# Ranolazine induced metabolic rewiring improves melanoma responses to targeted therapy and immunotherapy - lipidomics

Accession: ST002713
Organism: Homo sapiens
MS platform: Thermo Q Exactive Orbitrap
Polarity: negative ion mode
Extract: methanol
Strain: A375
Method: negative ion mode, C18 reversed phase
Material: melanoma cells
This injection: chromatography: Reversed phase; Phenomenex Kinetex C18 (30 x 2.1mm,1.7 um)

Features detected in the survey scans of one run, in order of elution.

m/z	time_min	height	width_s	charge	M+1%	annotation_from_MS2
418.349	2.73	2.2e5	4	-	-
639.557	2.74	5.2e5	4	1	38
492.347	2.74	2.2e5	4	1	46
141.016	2.75	5.7e5	19	-	-
295.264	2.75	3.4e5	4	1	14
417.345	2.76	6.7e5	5	-	-
457.226	2.76	6.3e5	12	-	-
483.223	2.76	3.4e5	12	1	41
333.280	2.78	1.7e5	4	-	-
482.254	2.80	5.2e5	4	2	55
365.267	2.80	1.8e6	4	1	22
865.503	2.80	9.2e5	4	1	55
368.242	2.80	3.5e5	4	1	18
383.317	2.80	2.5e5	12	1	29
351.252	2.80	2.1e5	5	1	25
283.264	2.81	6.6e7	4	1	20
641.573	2.81	7.5e6	4	1	44
1354.786	2.81	4.1e5	4	1	84
589.518	2.81	4.0e5	3	1	40
841.503	2.81	2.9e5	3	1	47
201.925	2.81	2.8e5	4	-	-
341.223	2.81	2.0e5	5	1	18
1151.707	2.83	9.7e5	3	1	63
359.296	2.83	4.4e5	3	1	25
867.518	2.83	4.2e5	5	1	49
855.504	2.83	2.6e5	3	1	48
458.228	2.83	2.0e5	12	-	-
817.504	2.83	1.9e5	4	1	53
309.280	2.84	5.1e5	4	1	21
165.040	2.86	2.8e5	4	-	-
149.009	2.86	1.8e5	3	-	-
655.386	2.87	6.7e6	4	1	42
658.361	2.87	1.0e6	3	1	41
631.341	2.87	4.8e5	3	1	46
869.523	2.87	3.9e5	4	1	43
957.511	2.87	2.0e5	4	2	103
495.442	2.87	1.7e5	17	1	43
881.520	2.88	6.2e5	6	1	52
732.483	2.88	6.1e5	4	1	37
807.503	2.88	5.4e5	5	-	-
693.472	2.88	3.8e5	4	1	35
397.332	2.88	3.4e5	10	1	25
641.370	2.88	2.4e5	4	1	39
819.520	2.90	3.4e5	6	-	-
806.499	2.90	3.1e5	5	-	-
857.519	2.90	2.7e6	3	1	51
833.519	2.90	2.5e6	5	-	-	PI 34:2, C43H79O13P [M-H]-
719.488	2.90	1.6e6	3	1	39	PG 32:1, C38H73O10P [M-H]-
297.280	2.90	4.8e5	10	1	23
445.354	2.91	5.0e6	4	1	25
389.309	2.91	1.6e6	18	1	23
758.499	2.91	1.3e6	5	1	41	PS 34:2, C40H74NO10P [M-H]-
907.535	2.91	4.7e5	4	1	59
465.431	2.91	3.7e5	14	1	37
782.499	2.91	3.1e5	4	1	38
669.604	2.91	2.7e5	3	1	40
431.338	2.91	1.7e5	5	-	-
883.535	2.93	1.2e7	4	1	51
859.534	2.93	2.4e6	4	1	47
832.514	2.93	5.1e5	4	-	-
965.539	2.93	1.8e5	4	1	51
1382.817	2.93	1.8e5	4	1	64
745.504	2.94	1.3e6	4	1	68	PG 34:2, C40H75O10P [M-H]-
808.514	2.94	9.1e5	5	1	58
1179.738	2.94	3.9e5	4	1	77
784.514	2.95	8.9e5	4	1	45
847.535	2.95	8.2e5	4	1	47	PI 35:2, C44H81O13P [M-H]-
958.518	2.95	6.5e5	4	2	100
820.516	2.95	3.4e5	4	-	-
821.519	2.95	3.4e5	6	-	-
769.504	2.95	2.1e5	4	1	56
871.535	2.96	1.5e6	3	1	45	PI 37:4, C46H81O13P [M-H]-
733.504	2.96	7.0e5	3	-	-	PG 33:1, C39H75O10P [M-H]-
771.519	2.96	6.1e5	3	-	-
645.451	2.96	2.4e5	3	1	37
772.516	2.97	7.6e5	3	1	45
897.551	2.97	6.8e5	3	1	54
734.502	2.97	6.8e5	3	1	36
411.348	2.97	2.7e5	10	1	32
796.516	2.97	2.4e5	3	1	37
134.893	2.98	8.6e5	7	-	-
822.529	2.98	3.8e5	4	1	50
136.890	2.98	3.0e5	6	-	-
671.466	2.98	2.2e5	4	1	47
760.514	2.99	7.4e6	4	1	44
835.534	2.99	4.9e6	4	-	-
733.551	2.99	1.6e6	3	1	42
909.551	2.99	1.3e6	7	1	55
721.504	2.99	8.1e5	4	1	43
763.524	2.99	1.9e5	3	-	-
387.327	2.99	1.8e5	4	-	-
861.550	2.99	5.0e6	5	1	50	PI 36:2, C45H83O13P [M-H]-
834.529	2.99	4.6e6	4	-	-	C46H78NO10P [M-H]-
311.296	2.99	1.9e6	4	1	22
847.444	2.99	1.4e6	4	1	58
885.550	3.01	3.8e7	4	1	53
747.519	3.01	1.5e7	4	1	47	PG 34:1, C40H77O10P [M-H]-
985.476	3.01	7.1e5	4	1	65
736.514	3.01	5.1e5	5	1	51
967.554	3.01	3.5e5	5	1	48
1496.045	3.01	1.7e5	3	1	102
337.311	3.01	1.7e5	4	-	-
683.417	3.02	7.3e6	4	1	45
786.530	3.02	6.4e6	5	1	48	PS 36:2, C42H78NO10P [M-H]-
810.530	3.02	3.3e6	4	1	47
911.566	3.02	2.4e6	4	1	56	PI 40:5, C49H85O13P [M-H]-
686.391	3.02	6.4e5	4	1	43
669.402	3.02	4.3e5	4	1	41
836.544	3.03	5.6e6	5	1	53
773.535	3.03	3.7e6	4	-	-	PG 36:2, C42H79O10P [M-H]-
774.533	3.03	3.2e6	4	1	38
759.566	3.03	1.4e6	4	1	48
849.550	3.03	6.4e5	5	-	-
959.524	3.03	4.5e5	4	1	34
873.460	3.03	3.3e5	3	1	58
425.364	3.03	3.1e5	9	1	29
960.027	3.03	2.6e5	4	2	60
537.489	3.03	2.6e5	13	1	34
507.478	3.04	5.2e5	12	1	35
824.545	3.04	2.9e5	8	1	44
762.530	3.05	3.1e6	5	1	42
564.345	3.05	2.0e6	4	1	39
812.545	3.05	1.9e6	5	1	46
747.566	3.05	8.1e5	3	1	46
673.482	3.05	3.8e5	4	1	42
800.546	3.05	3.7e5	7	1	43
899.565	3.05	3.6e5	6	1	42
875.566	3.05	2.0e5	6	-	-
1462.880	3.05	1.9e5	4	1	74
473.385	3.06	1.3e6	15	1	31
750.530	3.06	5.9e5	8	1	38
1082.685	3.06	3.4e5	4	1	53
325.311	3.06	3.3e5	11	1	23
1259.801	3.08	2.4e5	4	1	68
788.545	3.09	1.8e7	8	1	47
863.566	3.09	3.6e6	8	-	-
913.581	3.09	1.5e6	8	1	54
838.561	3.10	4.4e6	7	1	50	C46H82NO10P [M-H]-
223.028	3.10	8.9e5	14	-	-
239.060	3.10	4.7e5	10	-	-
325.079	3.10	3.5e5	10	-	-
850.557	3.10	3.1e5	11	1	60
814.561	3.10	3.8e6	5	1	48	PC 34:3, C42H78NO8P [M+CH3COO]-
775.551	3.10	2.8e6	7	1	80
889.578	3.10	5.1e5	10	-	-
901.581	3.10	2.1e5	4	1	50
439.380	3.10	1.8e5	12	1	29
761.582	3.11	1.2e7	3	1	48
920.633	3.11	1.0e6	3	1	55
860.611	3.11	5.8e5	3	1	53
826.561	3.11	4.5e5	7	1	52
764.545	3.12	7.6e6	4	1	45
802.561	3.12	2.3e6	8	1	46	PC 33:2, C41H78NO8P [M+CH3COO]-
1464.896	3.12	6.6e5	4	1	77
687.543	3.12	6.2e5	4	1	43
812.971	3.12	4.1e5	4	2	77
761.955	3.12	3.7e5	4	2	88
1438.880	3.12	2.7e5	6	1	75
876.575	3.12	1.7e5	7	-	-
1261.816	3.14	1.1e6	4	1	73
1235.800	3.14	6.1e5	4	1	68
736.492	3.14	4.1e5	8	1	38
915.592	3.14	3.6e5	9	-	-
487.401	3.14	2.2e5	4	-	-
790.561	3.15	2.1e7	5	1	46
864.574	3.15	3.8e6	8	1	48
828.577	3.15	1.0e6	7	1	53
339.327	3.15	8.2e5	5	1	25
787.598	3.15	7.9e5	4	1	48
852.576	3.15	7.6e5	7	1	54
365.343	3.15	3.7e5	4	-	-
872.567	3.15	2.4e5	3	1	50
767.519	3.15	1.9e5	5	-	-
793.535	3.16	4.3e5	5	-	-
712.493	3.16	3.0e5	9	1	41
381.374	3.16	2.7e5	18	1	27
766.517	3.16	2.2e5	3	-	-
764.600	3.16	1.8e5	7	-	-
816.577	3.18	2.0e7	6	1	52	PC 34:2, C42H80NO8P [M+CH3COO]-
840.577	3.18	6.6e6	5	1	50
890.592	3.18	1.5e6	5	1	56
758.580	3.18	9.6e5	7	1	47
549.526	3.18	7.0e5	7	1	44
134.894	3.18	6.9e5	5	-	-
819.551	3.18	4.7e5	5	1	48
775.598	3.18	4.2e5	8	-	-
750.505	3.18	3.5e5	5	1	47
579.536	3.18	3.1e5	7	1	43
698.558	3.18	3.0e5	4	-	-
898.581	3.18	2.8e5	5	-	-
453.395	3.18	2.4e5	9	-	-
339.291	3.18	2.2e5	34	-	-
136.890	3.18	2.1e5	5	-	-
726.509	3.18	1.8e5	5	1	47
700.494	3.18	1.7e5	7	-	-
843.553	3.18	1.7e5	6	-	-
866.592	3.20	9.6e6	5	1	56
762.507	3.20	2.9e6	6	1	49	PE 38:6, C43H74NO8P [M-H]-
778.562	3.20	2.1e6	7	1	49
720.498	3.20	1.3e6	7	1	48
688.493	3.20	1.3e6	6	1	38
501.417	3.20	9.8e5	5	1	38
571.470	3.20	3.7e5	3	-	-
813.977	3.20	3.1e5	5	2	62
399.097	3.20	3.0e5	5	-	-
916.607	3.20	3.0e5	6	1	57
878.591	3.20	2.9e5	9	1	48
313.079	3.20	2.2e5	9	-	-
869.567	3.20	2.0e5	3	-	-
842.592	3.21	1.0e7	5	1	48
804.577	3.21	6.8e6	7	1	46
714.509	3.21	4.0e6	5	1	48	PE 34:2, C39H74NO8P [M-H]-
738.509	3.21	3.3e6	5	1	45
788.523	3.21	3.2e6	7	1	46
892.608	3.21	2.4e6	8	1	52
1263.831	3.21	1.2e6	7	1	72
1466.911	3.21	5.4e5	6	1	70
848.582	3.21	3.8e5	8	-	-
708.498	3.21	3.4e5	4	-	-
353.343	3.21	3.1e5	5	-	-
762.961	3.21	2.5e5	10	2	71
764.522	3.23	1.2e7	5	1	49
740.524	3.23	5.2e6	5	1	44
830.592	3.23	4.7e6	7	1	50
789.613	3.23	2.6e6	4	1	51
824.582	3.23	1.4e6	5	1	56	C44H80NO7P [M+CH3COO]-
702.509	3.23	8.6e5	7	1	40
854.591	3.23	7.9e5	7	1	48
734.512	3.23	4.7e5	8	1	54
948.664	3.23	3.8e5	6	-	-
888.641	3.23	2.6e5	4	-	-
1498.083	3.23	2.4e5	8	1	56
409.405	3.23	2.4e5	14	1	31
594.511	3.23	2.4e5	4	-	-
768.528	3.23	2.1e5	3	-	-
535.408	3.23	1.7e5	19	-	-
792.577	3.25	1.9e7	4	1	45
746.514	3.25	1.2e7	4	-	-
728.524	3.25	2.1e6	7	1	44	PE 35:2, C40H76NO8P [M-H]-
850.598	3.25	1.1e6	6	1	52
826.596	3.25	7.4e5	9	1	56
776.519	3.25	6.5e5	4	1	51
856.607	3.25	6.3e5	8	1	51
880.607	3.25	4.9e5	6	1	40
672.498	3.25	4.9e5	5	1	47
795.551	3.25	3.9e5	4	-	-
800.582	3.25	2.2e5	4	1	75
818.592	3.27	4.7e7	8	1	50
722.514	3.27	1.8e7	5	1	45
772.529	3.27	4.1e6	5	1	52	C45H76NO7P [M-H]-
752.524	3.27	1.6e6	4	1	46	PE 37:4, C42H76NO8P [M-H]-
698.514	3.27	9.6e5	7	1	45	C39H74NO7P [M-H]-
821.567	3.27	7.4e5	8	1	51
690.508	3.27	6.4e5	8	1	37
778.536	3.27	5.6e5	4	1	59
1482.091	3.27	4.0e5	5	-	-
900.596	3.27	3.9e5	7	-	-
918.622	3.27	2.3e5	10	-	-
844.608	3.29	2.0e7	7	1	50	PC 36:2, C44H84NO8P [M+CH3COO]-
748.529	3.29	1.9e7	5	1	48
716.524	3.29	1.1e7	7	1	42	PE 34:1, C39H76NO8P [M-H]-
868.608	3.29	5.1e6	9	1	52	PC 38:4, C46H84NO8P [M+CH3COO]-
806.592	3.29	2.5e6	8	1	43
894.623	3.29	2.2e6	8	1	59	PC 40:5, C48H86NO8P [M+CH3COO]-
760.530	3.29	1.5e6	6	1	50
786.611	3.29	5.5e5	3	1	36
367.358	3.29	5.5e5	5	1	30
847.582	3.29	3.3e5	8	-	-
1476.101	3.29	2.5e5	7	1	89
621.583	3.29	2.5e5	11	1	41
423.421	3.29	2.1e5	12	-	-
742.540	3.30	2.0e7	7	1	46
790.535	3.30	6.9e6	6	1	51
832.608	3.30	3.7e6	8	1	47
776.582	3.30	1.0e6	3	1	53
591.573	3.30	4.9e5	10	1	39
686.513	3.30	3.2e5	7	-	-
882.621	3.30	2.6e5	10	1	47
251.060	3.30	2.3e5	10	-	-
867.659	3.30	2.0e5	6	-	-
766.540	3.32	3.3e7	7	1	49
792.553	3.32	4.5e6	7	1	49
596.526	3.32	2.7e6	4	1	38
736.529	3.32	2.4e6	6	1	51
599.501	3.32	1.3e6	4	1	37
778.595	3.32	9.0e5	4	1	50
802.598	3.32	8.3e5	5	1	55
536.505	3.32	5.3e5	5	1	43	C34H66NO3-
572.482	3.32	3.5e5	4	-	-
876.613	3.32	2.6e5	9	1	53
712.529	3.32	2.6e5	6	1	31
704.523	3.32	2.4e5	12	-	-
866.466	3.32	1.9e5	5	-	-
582.510	3.32	1.8e5	6	-	-
730.540	3.32	3.0e6	5	1	47
804.613	3.32	1.9e6	8	1	48
762.544	3.32	1.7e6	7	1	54	C44H78NO7P [M-H]-
533.407	3.32	1.6e6	22	1	37
674.513	3.32	1.4e6	7	1	46
852.613	3.32	9.9e5	11	1	48
858.623	3.32	9.7e5	7	1	59
780.555	3.32	5.2e5	7	1	53
817.644	3.32	3.4e5	7	-	-
622.542	3.32	3.3e5	3	-	-
1002.710	3.32	2.5e5	4	1	48
1335.853	3.32	2.2e5	5	1	109
828.614	3.32	1.9e5	7	1	48
820.607	3.34	1.2e7	8	1	43
774.545	3.34	7.9e6	8	1	48
700.529	3.34	4.8e6	8	1	42	C39H76NO7P [M-H]-
896.638	3.34	1.0e6	9	1	53
756.555	3.34	8.5e5	8	1	49
922.654	3.34	4.7e5	9	1	61
1028.727	3.34	3.1e5	8	1	56
878.629	3.34	3.0e5	9	1	65
255.197	3.34	2.8e5	134	-	-
593.373	3.34	1.8e5	20	1	51
750.545	3.37	1.5e7	8	1	46	C43H78NO7P [M-H]-
595.543	3.37	9.2e6	6	1	39
846.623	3.37	9.1e6	8	1	49	C46H89NO10P-
776.559	3.37	7.9e6	7	1	48	C45H80NO7P [M-H]-
598.517	3.37	2.2e6	4	1	32
869.677	3.37	1.7e6	6	1	48
726.545	3.37	1.5e6	8	1	46	C41H77NO7P-
872.639	3.37	1.5e6	7	1	47
718.536	3.37	1.5e6	12	1	42
843.660	3.37	7.9e5	7	1	36
581.527	3.37	4.2e5	4	-	-
535.521	3.37	4.1e5	5	-	-
1166.779	3.37	4.1e5	8	1	56
1132.773	3.37	3.0e5	7	1	67
688.528	3.37	3.0e5	9	1	50
849.594	3.37	2.2e5	11	-	-
744.555	3.39	1.7e7	7	1	45
794.572	3.39	3.7e6	7	1	53
770.571	3.39	1.6e6	7	1	51	PE 38:2, C43H82NO8P [M-H]-
1192.795	3.39	9.0e5	8	1	74
857.679	3.39	8.8e5	10	1	49
764.559	3.39	7.9e5	7	1	48
834.619	3.39	7.1e5	12	1	45
714.545	3.39	4.6e5	7	-	-
782.569	3.39	2.6e5	7	1	47
451.452	3.39	2.6e5	7	-	-
701.559	3.39	2.4e5	6	-	-
663.631	3.39	2.3e5	7	1	45
1016.727	3.39	2.3e5	8	1	51
840.656	3.39	2.3e5	7	-	-
823.580	3.39	2.2e5	12	-	-
610.542	3.39	1.9e5	5	-	-
395.389	3.39	1.8e5	5	-	-
1030.742	3.41	2.6e6	7	1	59
702.544	3.41	1.7e6	8	-	-
970.720	3.41	1.5e6	8	1	54
1004.726	3.41	1.5e6	7	1	53
944.704	3.41	8.9e5	6	-	-
758.571	3.41	5.5e5	7	-	-
806.627	3.41	5.1e5	7	1	40
633.620	3.41	4.5e5	7	1	51
625.505	3.41	4.2e5	4	1	44
860.638	3.41	4.1e5	7	-	-
866.673	3.41	3.8e5	8	-	-
898.652	3.41	3.4e5	10	1	45
830.629	3.41	2.8e5	9	-	-
465.468	3.41	2.4e5	8	-	-
564.536	3.41	2.1e5	4	-	-
1337.867	3.41	2.1e5	8	1	65
676.523	3.41	2.1e5	8	-	-
880.645	3.41	2.0e5	11	1	61
946.711	3.41	1.7e5	6	-	-
871.694	3.43	6.3e6	8	1	56
778.574	3.43	3.2e6	9	-	-
845.677	3.43	2.3e6	7	1	48
728.560	3.43	1.7e6	7	1	41
651.521	3.43	5.5e5	4	1	42
780.587	3.43	4.3e5	7	-	-
849.639	3.43	4.3e5	9	-	-
924.671	3.43	3.2e5	9	1	59
803.573	3.43	1.7e5	5	-	-
626.548	3.44	1.7e6	3	1	37
1194.810	3.44	8.7e5	6	1	70
874.660	3.44	6.1e5	5	1	50
1018.742	3.44	4.1e5	6	1	59
609.559	3.44	3.1e5	3	-	-
647.585	3.44	3.0e5	3	-	-
677.537	3.44	2.9e5	5	1	50
563.552	3.44	2.5e5	3	-	-
1134.787	3.44	2.3e5	7	-	-
754.576	3.44	2.0e5	7	-	-
958.721	3.44	1.9e5	7	-	-
623.574	3.46	5.8e6	5	1	44
868.689	3.46	3.5e6	4	1	49
842.674	3.46	2.1e6	4	1	51
772.586	3.46	8.5e5	5	1	47	C43H83NO8P-
845.647	3.46	5.9e5	2	-	-
808.668	3.46	5.8e5	5	1	49
782.651	3.46	4.1e5	3	1	46
818.628	3.46	3.8e5	2	1	34
844.645	3.46	3.0e5	4	-	-
900.670	3.46	2.3e5	4	1	52
950.688	3.46	1.8e5	7	1	56
